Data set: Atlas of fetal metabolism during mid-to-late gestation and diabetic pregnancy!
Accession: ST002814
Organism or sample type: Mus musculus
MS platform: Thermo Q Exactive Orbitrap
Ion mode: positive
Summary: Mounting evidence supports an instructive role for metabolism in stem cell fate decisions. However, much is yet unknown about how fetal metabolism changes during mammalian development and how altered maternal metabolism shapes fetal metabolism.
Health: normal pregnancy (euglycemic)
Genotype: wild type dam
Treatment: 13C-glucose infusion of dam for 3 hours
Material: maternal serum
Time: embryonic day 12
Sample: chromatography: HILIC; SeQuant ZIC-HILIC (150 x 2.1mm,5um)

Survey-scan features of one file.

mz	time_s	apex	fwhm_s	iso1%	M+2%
275.9557	1306	8.1e3	258	-	-
437.8939	1306	7.5e3	240	-	-
391.9573	1306	4.5e3	74	-	-
111.0804	1306	4.2e3	83	-	-
95.0605	1306	4.0e3	17	-	-
119.0394	1309	1.4e5	315	-	-
212.1027	1309	2.2e4	66	-	-
216.0470	1309	2.1e4	261	-	-
96.0238	1309	4.7e3	69	-	-
212.0625	1313	3.6e4	28	-	-
114.0549	1313	6.5e3	323	-	-
445.0533	1313	5.8e3	218	-	-
252.9898	1313	5.7e3	229	-	-
210.0605	1313	4.5e3	150	-	-
208.0885	1313	4.0e3	32	-	-
225.1220	1313	4.0e3	122	-	-
177.1479	1313	3.8e3	45	-	-
250.9931	1316	8.0e4	247	-	-
174.0003	1316	4.8e4	265	-	-
212.1766	1316	4.4e4	120	-	-
163.0288	1316	2.3e4	312	-	-
294.0238	1316	1.4e4	261	-	-
347.9798	1316	1.1e4	224	-	-
212.1387	1316	7.0e3	56	-	-
148.0599	1316	7.0e3	265	-	-
187.0957	1316	4.9e3	290	-	-
254.0625	1316	4.8e3	132	-	-
279.0921	1316	4.1e3	25	-	-
141.0653	1316	3.5e3	41	-	-
100.0394	1316	3.4e3	28	-	-
274.9929	1320	4.9e4	272	-	-
212.1739	1320	4.0e4	31	-	-
212.0100	1320	2.9e4	35	-	-
275.9422	1320	1.2e4	287	-	-
212.0519	1320	9.9e3	59	-	-
336.9509	1320	6.1e3	194	-	-
124.0391	1320	4.9e3	243	-	-
285.1987	1320	4.8e3	179	-	-
138.0545	1320	4.7e3	309	-	-
251.9771	1323	4.0e4	271	-	-
215.1016	1323	5.4e3	279	-	-
275.9921	1323	5.3e3	207	-	-
234.9661	1323	4.3e3	52	-	-
466.9259	1327	5.6e3	175	-	-
198.1483	1327	4.2e3	35	-	-
212.0135	1330	3.2e4	28	-	-
212.1793	1330	1.7e4	38	-	-
450.0085	1330	9.5e3	251	-	-
251.9923	1330	8.1e3	240	-	-
84.0447	1330	5.6e3	316	-	-
330.2005	1330	3.8e3	38	-	-
567.9781	1330	3.8e3	24	-	-
257.2656	1330	3.7e3	28	-	-
273.9589	1333	1.1e5	272	-	-
351.9357	1333	7.3e4	264	-	-
195.9765	1333	2.4e4	214	-	-
139.0289	1333	1.2e4	243	-	-
235.9767	1333	8.0e3	265	-	-
271.0892	1333	5.4e3	233	-	-
359.9162	1333	5.1e3	183	-	-
173.0163	1337	4.8e4	251	-	-
121.0187	1337	2.8e4	258	-	-
95.0397	1337	1.5e4	243	-	-
260.9421	1337	8.8e3	236	-	-
138.0701	1337	7.3e3	276	-	-
164.0241	1337	5.9e3	193	-	-
116.1069	1337	5.2e3	91	-	-
294.0547	1337	4.8e3	21	-	-
216.1224	1337	4.5e3	168	-	-
239.1480	1337	4.4e3	66	-	-
188.0913	1337	4.4e3	35	-	-
231.0212	1337	3.6e3	42	-	-
195.9822	1340	5.5e4	283	-	-
196.9662	1340	2.1e4	276	-	-
174.0127	1340	1.2e4	247	-	-
352.9698	1340	1.2e4	232	-	-
471.8814	1340	8.6e3	225	-	-
348.9766	1340	6.7e3	232	-	-
242.1569	1340	6.2e3	309	-	-
145.0967	1340	5.5e3	316	-	-
175.9894	1340	4.5e3	76	-	-
276.9897	1340	3.6e3	34	-	-
346.9804	1344	6.6e4	246	-	-
269.0035	1344	3.3e4	196	-	-
373.9435	1344	2.5e4	252	-	-
155.9896	1344	1.0e4	279	-	-
352.9364	1344	9.5e3	261	-	-
191.0268	1344	8.1e3	90	-	-
118.0054	1344	7.7e3	272	-	-
342.1683	1344	5.9e3	326	-	-
188.0241	1344	5.6e3	129	-	-
295.9658	1344	5.6e3	73	-	-
268.1027	1344	5.4e3	79	-	-
221.9787	1344	5.1e3	251	-	-
147.1011	1344	4.0e3	76	-	-
162.0448	1347	1.1e4	247	-	-
313.9535	1347	9.7e3	254	-	-
334.9595	1347	7.5e3	240	-	-
421.3200	1347	5.5e3	316	-	-
159.1012	1347	5.4e3	214	-	-
462.8805	1351	6.9e3	265	-	-
134.0444	1351	4.5e3	24	-	-
178.9923	1354	6.1e3	90	-	-
332.0521	1354	5.3e3	179	-	-
220.1768	1354	5.3e3	316	-	-
198.0964	1357	1.4e4	253	-	-
182.0284	1357	7.4e3	200	-	-
126.0547	1357	6.6e3	287	-	-
462.1443	1357	6.3e3	319	-	-
224.0747	1357	4.7e3	87	-	-
168.0957	1357	3.8e3	20	-	-
135.0663	1361	1.8e4	284	-	-
159.9952	1361	7.1e3	283	-	-
150.0756	1361	6.8e3	323	-	-
288.1944	1361	4.6e3	214	-	-
226.0968	1364	6.2e3	319	-	-
129.0656	1364	5.8e3	323	-	-
256.0579	1368	5.4e4	270	-	-
212.0325	1368	2.0e4	292	-	-
166.9744	1368	1.9e4	274	-	-
296.0503	1368	1.7e4	37	-	-
126.0523	1368	1.6e4	250	-	-
212.0533	1368	1.3e4	20	-	-
212.1361	1368	1.3e4	27	-	-
218.9354	1368	9.2e3	20	-	-
257.1522	1371	6.4e4	303	-	-
212.0597	1371	4.6e4	24	-	-
304.2470	1371	4.6e4	23	-	-
122.0810	1371	3.4e4	363	-	-
375.9356	1371	3.1e4	285	-	-
452.8785	1371	3.1e4	246	-	-
394.3510	1371	2.6e4	13	-	-
215.0932	1371	2.6e4	285	-	-
423.2474	1371	2.6e4	23	-	-
318.9375	1371	2.5e4	30	-	-
257.2212	1371	2.0e4	17	-	-
545.9963	1371	1.6e4	212	-	-
428.2737	1371	1.6e4	27	-	-
744.6767	1371	1.4e4	17	-	-
287.2207	1371	1.2e4	23	-	-
130.0496	1371	1.2e4	295	-	-
140.9586	1371	1.1e4	20	-	-
408.3666	1371	1.1e4	13	-	-
278.9021	1371	9.1e3	34	-	-
279.1580	1374	2.5e5	17	14	-
290.2678	1374	1.7e5	20	17	-
432.2363	1374	1.6e5	20	27	-
400.2425	1374	1.5e5	23	-	-
415.2097	1374	8.5e4	20	30	-
295.2368	1374	7.4e4	17	-	-
383.2160	1374	7.1e4	20	-	-
212.0133	1374	5.0e4	27	-	-
212.0836	1374	3.9e4	329	-	-
318.2990	1374	3.6e4	17	-	-
332.2781	1374	3.6e4	20	-	-
288.2521	1374	3.4e4	20	-	-
223.0957	1374	3.2e4	23	-	-
406.2206	1374	3.2e4	20	-	-
339.2627	1374	3.1e4	17	-	-
313.9819	1374	2.9e4	27	-	-
405.1978	1374	2.9e4	23	-	-
212.1788	1374	2.8e4	17	-	-
267.2055	1374	2.7e4	17	-	-
330.2160	1374	2.7e4	20	-	-
315.2516	1374	2.6e4	20	-	-
212.1307	1374	2.6e4	27	-	-
400.8859	1374	2.6e4	41	-	-
370.2320	1374	2.4e4	20	-	-
293.2211	1374	2.3e4	17	-	-
370.9803	1374	2.3e4	263	-	-
258.2054	1374	2.3e4	17	-	-
350.3250	1374	2.1e4	17	-	-
310.2362	1374	2.1e4	17	-	-
262.2367	1374	2.1e4	20	-	-
297.1586	1374	2.0e4	20	-	-
306.2989	1374	1.9e4	23	-	-
246.1955	1374	1.8e4	17	-	-
162.1120	1374	1.8e4	23	-	-
438.3771	1374	1.8e4	17	-	-
311.9435	1374	1.8e4	249	-	-
313.1889	1374	1.8e4	13	-	-
310.1999	1374	1.8e4	17	-	-
249.1848	1374	1.6e4	20	-	-
227.1996	1374	1.5e4	20	-	-
161.0956	1374	1.5e4	27	-	-
316.2833	1374	1.5e4	20	-	-
353.2055	1374	1.4e4	23	-	-
316.1870	1374	1.4e4	13	-	-
255.2309	1374	1.4e4	23	-	-
294.2052	1374	1.3e4	13	-	-
445.1632	1374	1.3e4	24	-	-
146.1171	1374	1.3e4	30	-	-
328.2006	1374	1.3e4	13	-	-
173.1279	1374	1.3e4	259	-	-
177.1268	1374	1.3e4	17	-	-
286.2729	1374	1.3e4	13	-	-
299.2569	1374	1.1e4	23	-	-
312.2518	1374	1.1e4	13	-	-
541.0411	1374	9.3e3	20	-	-
228.1950	1378	2.8e5	20	12	-
278.2103	1378	1.4e5	17	18	-
238.1792	1378	9.2e4	20	17	-
158.1535	1378	8.6e4	23	-	-
250.1793	1378	7.8e4	20	-	-
117.0698	1378	7.3e4	20	-	-
224.2001	1378	6.8e4	17	-	-
296.2572	1378	6.2e4	17	-	-
330.1685	1378	5.2e4	20	20	-
272.2573	1378	5.2e4	20	-	-
212.1268	1378	4.6e4	13	-	-
258.2417	1378	4.5e4	17	-	-
222.1481	1378	3.5e4	20	-	-
244.2261	1378	3.1e4	17	-	-
299.3043	1378	3.0e4	68	-	-
231.1154	1378	2.6e4	162	-	-
396.9140	1378	2.6e4	69	-	-
216.1952	1378	2.5e4	20	-	-
447.9118	1378	2.4e4	13	-	-
200.1639	1378	2.3e4	23	-	-
214.1794	1378	2.2e4	20	-	-
300.2884	1378	2.2e4	20	-	-
251.1745	1378	2.1e4	17	-	-
211.1687	1378	2.1e4	20	-	-
198.1847	1378	1.9e4	20	-	-
230.2105	1378	1.8e4	17	-	-
241.0849	1378	1.8e4	23	-	-
449.9097	1378	1.8e4	13	-	-
212.1638	1378	1.7e4	20	-	-
226.1792	1378	1.7e4	20	-	-
261.1586	1378	1.7e4	20	-	-
166.0858	1378	1.7e4	27	-	-
376.3403	1378	1.6e4	13	-	-
432.8837	1378	1.6e4	17	-	-
234.1845	1378	1.6e4	20	-	-
174.1484	1378	1.5e4	23	-	-
212.1169	1378	1.5e4	37	-	-
212.1731	1378	1.4e4	73	-	-
219.0981	1378	1.4e4	13	-	-
240.1950	1378	1.3e4	13	-	-
91.0538	1378	1.3e4	27	-	-
212.0754	1378	1.3e4	30	-	-
182.1170	1378	1.2e4	27	-	-
256.2260	1378	1.2e4	20	-	-
336.3244	1378	1.2e4	17	-	-
236.1635	1378	1.1e4	13	-	-
208.1689	1378	1.1e4	13	-	-
265.1901	1378	1.1e4	13	-	-
268.1897	1378	1.1e4	17	-	-
680.4766	1378	9.8e3	13	-	-
188.1641	1378	8.8e3	27	-	-
242.1741	1378	8.7e3	30	-	-
237.1953	1381	2.3e5	23	14	-
249.1952	1381	1.6e5	20	16	-
256.2624	1381	9.6e4	20	16	-
228.2314	1381	6.3e4	17	-	-
210.1847	1381	5.1e4	20	-	-
338.3402	1381	5.0e4	20	28	-
236.0726	1381	4.8e4	27	-	-
200.2003	1381	4.4e4	17	-	-
616.1739	1381	4.2e4	30	43	-
172.1690	1381	4.0e4	20	-	-
220.1688	1381	3.9e4	17	-	-
186.1847	1381	3.5e4	20	-	-
151.0861	1381	2.9e4	23	-	-
225.1953	1381	2.8e4	23	-	-
433.3549	1381	2.1e4	17	-	-
214.2158	1381	2.0e4	13	-	-
223.1797	1381	1.9e4	17	-	-
144.1379	1381	1.8e4	27	-	-
222.1843	1381	1.6e4	13	-	-
264.2061	1381	1.6e4	13	-	-
165.1018	1381	1.5e4	17	-	-
230.1168	1381	1.4e4	20	-	-
194.1535	1381	1.3e4	24	-	-
156.1379	1381	1.3e4	34	-	-
154.1221	1381	1.2e4	20	-	-
247.1794	1381	1.2e4	13	-	-
168.1377	1381	1.1e4	166	-	-
170.1535	1381	1.1e4	37	-	-
327.3354	1381	1.0e4	21	-	-
178.1221	1381	1.0e4	13	-	-
169.1330	1384	7.6e4	24	-	-
181.1329	1384	2.9e4	20	-	-
180.1013	1384	2.6e4	24	-	-
236.2000	1384	1.7e4	14	-	-
162.0908	1384	1.7e4	17	-	-
245.2002	1384	1.7e4	14	-	-
226.1217	1384	1.6e4	13	-	-
175.1183	1384	1.2e4	35	-	-
122.0963	1384	1.2e4	10	-	-
216.1376	1384	1.0e4	14	-	-
261.1949	1384	9.4e3	14	-	-
250.1905	1384	9.2e3	20	-	-
164.1065	1384	9.1e3	14	-	-
220.1323	1388	8.0e4	24	14	-
202.1220	1388	7.3e4	21	-	-
284.1955	1388	3.5e4	320	12	-
181.1693	1388	2.5e4	17	-	-
195.1850	1388	2.4e4	17	-	-
139.1225	1388	1.3e4	20	-	-
147.0759	1388	1.1e4	103	-	-
167.1537	1388	9.7e3	17	-	-
274.2727	1391	3.9e5	20	17	-
246.2417	1391	2.2e5	20	15	-
158.0959	1391	2.9e4	24	-	-
226.1582	1391	1.8e4	17	-	-
198.0907	1391	1.3e4	17	-	-
183.0799	1391	1.0e4	14	-	-
195.1124	1391	9.8e3	21	-	-
240.0469	1391	5.3e3	32	-	-
122.0598	1395	8.7e4	24	8	-
315.0782	1395	7.3e4	25	10	-
218.2106	1395	6.9e4	24	12	-
138.0657	1395	2.2e4	42	-	-
144.0803	1395	1.8e4	24	-	-
184.1690	1395	1.7e4	38	-	-
293.0963	1395	1.6e4	39	-	-
331.0431	1395	9.0e3	21	-	-
171.0882	1395	8.1e3	28	-	-
130.0648	1395	5.9e3	14	-	-
308.0895	1395	5.2e3	49	-	-
212.1109	1395	5.1e3	50	-	-
614.5686	1398	8.3e3	42	-	-
198.0546	1398	7.1e3	14	-	-
198.1271	1398	6.2e3	14	-	-
416.8589	1398	4.1e3	39	-	-
147.0547	1402	6.4e3	39	-	-
138.0544	1402	4.4e3	132	-	-
129.0655	1402	4.1e3	43	-	-
642.5996	1405	5.2e3	43	-	-
136.1117	1409	9.6e3	42	-	-
270.3140	1409	7.0e3	43	-	-
151.0319	1412	4.8e3	18	-	-
180.9809	1412	4.7e3	111	-	-
198.0963	1412	4.2e3	114	-	-
85.0511	1412	3.9e3	60	-	-
193.0012	1416	1.8e4	174	-	-
178.9855	1416	1.2e4	171	-	-
200.9673	1416	4.6e3	129	-	-
405.2202	1416	3.6e3	39	-	-
298.3454	1419	5.1e3	46	-	-
242.2830	1426	2.2e4	50	17	-
347.0151	1426	1.1e4	71	-	-
145.9849	1426	6.1e3	132	-	-
213.1949	1426	4.5e3	50	-	-
513.9424	1426	3.9e3	72	-	-
147.1011	1426	3.6e3	32	-	-
214.2519	1430	1.7e4	57	-	-
219.1483	1430	9.5e3	63	-	-
194.9965	1430	7.0e3	157	-	-
495.9321	1430	4.2e3	129	-	-
392.9579	1430	4.1e3	100	-	-
518.8978	1430	3.9e3	79	-	-
271.1648	1430	3.6e3	22	-	-
205.1175	1430	3.2e3	18	-	-
138.0908	1434	3.8e3	68	-	-
872.7667	1437	4.5e3	61	-	-
346.0185	1441	1.4e4	89	-	-
500.8874	1441	4.1e3	132	-	-
361.2104	1441	3.5e3	57	-	-
874.7811	1444	8.3e3	100	68	-
244.2622	1444	4.6e3	32	-	-
140.0701	1444	3.2e3	21	-	-
515.9847	1444	3.2e3	25	-	-
212.0582	1448	5.8e3	29	-	-
876.7948	1448	5.6e3	118	77	-
452.3918	1451	3.2e3	32	-	-
265.1650	1455	3.6e3	36	-	-
239.2356	1459	3.9e3	47	-	-
215.2107	1459	3.3e3	22	-	-
333.1873	1459	3.1e3	26	-	-
408.3663	1462	3.7e3	61	-	-
346.0075	1466	1.0e4	107	-	-
212.0737	1466	6.2e3	22	-	-
194.1534	1466	4.7e3	75	-	-
136.1044	1466	3.4e3	58	-	-
205.1175	1466	3.4e3	33	-	-
124.0390	1466	3.2e3	47	-	-
536.1626	1470	3.8e3	72	-	-
205.1075	1470	3.1e3	18	-	-
212.1109	1473	4.8e3	18	-	-
150.1200	1473	3.8e3	58	-	-
241.1786	1473	3.7e3	54	-	-
188.1638	1473	3.5e3	82	-	-
245.2097	1473	3.3e3	29	-	-
526.4288	1481	4.2e3	118	-	-
147.1010	1484	3.9e3	32	-	-
306.2984	1484	3.5e3	57	-	-
257.2207	1487	4.2e3	89	-	-
258.2051	1487	3.7e3	79	-	-
204.0858	1487	3.4e3	29	-	-
111.0804	1487	3.2e3	36	-	-
161.0955	1487	3.1e3	36	-	-
258.2779	1491	5.3e3	50	-	-
424.3610	1491	4.5e3	122	-	-
209.0590	1491	4.2e3	39	-	-
344.0326	1491	4.1e3	32	-	-
452.3923	1491	3.8e3	18	-	-
538.0101	1491	3.6e3	43	-	-
264.2518	1491	3.6e3	22	-	-
